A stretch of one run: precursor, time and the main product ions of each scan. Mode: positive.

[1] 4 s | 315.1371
large:
105.0283 149.0568 150.0578
small:
172.9471 214.9725 232.9726

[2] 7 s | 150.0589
large:
105.0260 110.0024 122.0145 132.0006 146.0257 150.0569

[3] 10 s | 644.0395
large:
336.8362 422.7731 462.9148 486.3103 513.7574 536.3833 546.8174 548.8710 572.8260 603.9188 610.8395 638.7638 641.4922

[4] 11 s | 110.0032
large:
82.0074 83.0078 86.9852 87.9960 96.9803 100.0186 101.0194 104.9969 110.0038
small:
79.0130 89.0312 96.0038 98.0214

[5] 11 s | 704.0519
large:
644.0111 645.0020
small:
189.0281 232.9298 235.9692 250.9400 261.0059 277.9721 380.9019 474.3150 474.8380 476.8313 476.8606 477.8618 527.6230 552.6932 553.3088 575.8525 582.0131 588.8205 589.3644 608.8198 624.8268 644.9022 646.0189 664.7796 686.7703 690.8846 693.3802

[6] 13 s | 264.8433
large:
112.8903 114.8864 122.0687 152.0175 153.0135 205.0584 263.1086
small:
83.0151 90.9669 96.9157 98.9135 122.9186 124.0808 136.9242 137.0361 145.0407 151.9762 161.0627 162.9231 181.0112 192.0655 196.8745 204.0579 204.9193 205.9876 207.0136 221.0260 239.0407 240.9393 248.9933 256.0771 263.1593

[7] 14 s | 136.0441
large:
136.0444
small:
76.0682 80.9374

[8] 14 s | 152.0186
large:
76.0692 152.0195
small:
77.0710 99.0467 128.0118 129.0054 146.0216 147.0251

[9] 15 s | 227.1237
large:
112.0391 114.0615 116.0638 132.0620 156.0743 182.0934 184.1060
small:
76.0677 95.0385 109.0540 131.0654 131.9612 138.9218 144.9853 165.0738 166.0956 167.0427 193.0779 198.0835 201.9796 208.0679 209.0527 211.1142 227.1211

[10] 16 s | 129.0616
large:
83.0527 84.0385 129.0614
small:
82.0588 84.0744 111.0059 111.0876

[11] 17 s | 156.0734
large:
88.0330 110.0654 156.0737
small:
83.0547 84.0390 102.0593 109.0371 109.0722 110.0396 111.0696 124.9942 127.0259 136.9280 137.0582 142.9607 149.9820

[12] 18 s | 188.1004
large:
144.1082 188.1010
small:
84.0325 84.0750 85.0590 98.9798 101.0649 110.0425 124.1145 126.0896 128.0683 130.0456 143.1153 146.9544 160.1041 169.0518 170.0599 170.0803 172.0598 182.9942

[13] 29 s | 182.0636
large:
159.9641 166.0484 182.0654
small:
89.9341 97.9617 116.9425 137.0410 140.0418 140.9209 141.9532 142.9568 148.0315 165.0363 167.0332 167.0510 168.0649

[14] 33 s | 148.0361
large:
105.0308 148.0367
small:
84.9535 121.0254

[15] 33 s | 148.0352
large:
148.0361
small:
116.9656 124.0264 130.0163 136.9459 138.0473

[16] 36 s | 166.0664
large:
84.9534 99.0139 124.0446 142.9625 147.0417 149.0417 152.0692 163.9779

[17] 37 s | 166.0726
large:
84.9525 102.9632 107.0463 120.0753 124.0447 124.0859 130.0137 131.0449 135.1260 139.9774 149.0441 151.0312

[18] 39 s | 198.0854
large:
130.0463 156.0750 163.0856 198.0835
small:
87.8744 88.0212 88.0341 93.0381 98.9571 98.9782 100.0702 125.0573 128.0681 131.0498 137.0838 139.0337 174.9720 188.9481 192.9803

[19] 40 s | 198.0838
large:
88.0336 98.9809 110.0681 130.0470 153.9588 156.0770 163.0809 174.9705 198.0873
small:
80.9674 86.0549 89.0355 146.9524 151.9795 154.9388 157.0759 158.0116 170.9117 180.0654 181.0929 182.0334 187.9563

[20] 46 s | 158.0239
large:
106.9871 116.9715 139.0003 140.0667 158.0241
small:
112.0300 112.0704 113.0201 124.9974 131.9686 134.9741 138.9467 146.0127 153.9716

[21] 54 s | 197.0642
large:
136.9271 142.0689 154.9364 169.0712 174.9635 190.9606 197.0654
small:
85.0584 98.9801 105.0238 123.0871 137.0144 144.9590 161.0943 172.9441 177.9412 178.9874

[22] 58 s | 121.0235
large:
121.0241
small:
96.9913

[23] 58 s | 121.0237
large:
121.0241
small:
79.0474 92.0411 93.0259

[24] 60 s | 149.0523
large:
105.0323 149.0555
small:
121.0248

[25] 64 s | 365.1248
large:
221.9717 227.9533 237.1145 247.1207 259.9445 286.9153 311.8789 319.2780 335.8792 340.9210 347.1421 348.3081 350.1187 359.8873

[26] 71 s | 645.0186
large:
371.9467 392.8642 406.9608 443.9615 450.8339 484.7607 488.9066 524.8744 537.8854 584.7206

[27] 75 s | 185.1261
large:
125.1015 126.0869 143.1155 185.1270
small:
81.0643 98.0537 101.9764 106.9370 125.0575 136.9965 143.9582 145.9591 148.9866 160.9808 167.1118 179.9603 179.9786 182.2078

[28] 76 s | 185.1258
large:
125.1041 126.0852 143.1120 185.1250
small:
98.0532 121.9459 142.9525 143.9615 144.1148 144.9609 152.0325 153.0478 173.8987 181.9508

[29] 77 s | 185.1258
large:
125.1023 126.0877 143.1156 185.1255
small:
111.0758 114.9588 116.9946 125.9825 127.0905 128.0931 133.0985 142.9590 144.9882 157.9559 163.9367 167.1128 174.9850

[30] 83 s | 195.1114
large:
135.0440 195.1129
small:
89.0535 136.9116 136.9272 139.0843 140.0414 143.9705 159.0205 168.9810 170.9698

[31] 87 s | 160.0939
large:
76.0327 85.0593 141.9564 160.0947
small:
76.0730 112.9497 142.1004 143.0945 146.9478

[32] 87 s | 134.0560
large:
134.0562
small:
132.0328

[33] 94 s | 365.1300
large:
166.9139 195.0691 199.0012 227.8863 235.1117 268.9974 305.9327 339.9829 344.3681

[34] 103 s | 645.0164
large:
304.9324 337.1034 388.9427 407.9485 450.9839 451.0483 504.7998 529.9980 564.8528 580.8266 603.0119 622.0245 645.0086

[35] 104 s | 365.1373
large:
343.8934 365.1389
small:
226.1655 277.8768 280.9030 327.0373 344.8660 345.8478 346.2499

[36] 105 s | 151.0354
large:
151.0357
small:
128.0166

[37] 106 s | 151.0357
large:
151.0353
small:
84.0172 89.0521 146.0197 149.0383

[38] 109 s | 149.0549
large:
105.0294 131.9744 149.0568
small:
143.0367

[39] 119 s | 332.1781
large:
149.0568 150.0616 187.1100 215.1031
small:
118.0791 119.0920 126.0843 139.0372 157.0456 187.0808 207.9713 220.0119 227.2095 255.0598 261.1004 291.9997 295.1443 296.8860 314.0635 315.2325 319.3757 330.1452

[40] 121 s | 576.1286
large:
254.0312 397.0714 398.0763 415.0810 416.0855
small:
174.0209 175.0282 180.0638 192.0322 210.0424 218.0088 236.0218 255.0375 272.0433 309.0949 327.0926 328.1061 345.1113 358.0565 371.0908 383.0841 399.0764 417.0859

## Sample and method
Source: Homo sapiens
MS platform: maXis
Study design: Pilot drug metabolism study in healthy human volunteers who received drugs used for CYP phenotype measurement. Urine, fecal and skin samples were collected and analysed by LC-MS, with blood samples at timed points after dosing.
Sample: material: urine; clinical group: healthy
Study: DrugMetabolism
Keywords: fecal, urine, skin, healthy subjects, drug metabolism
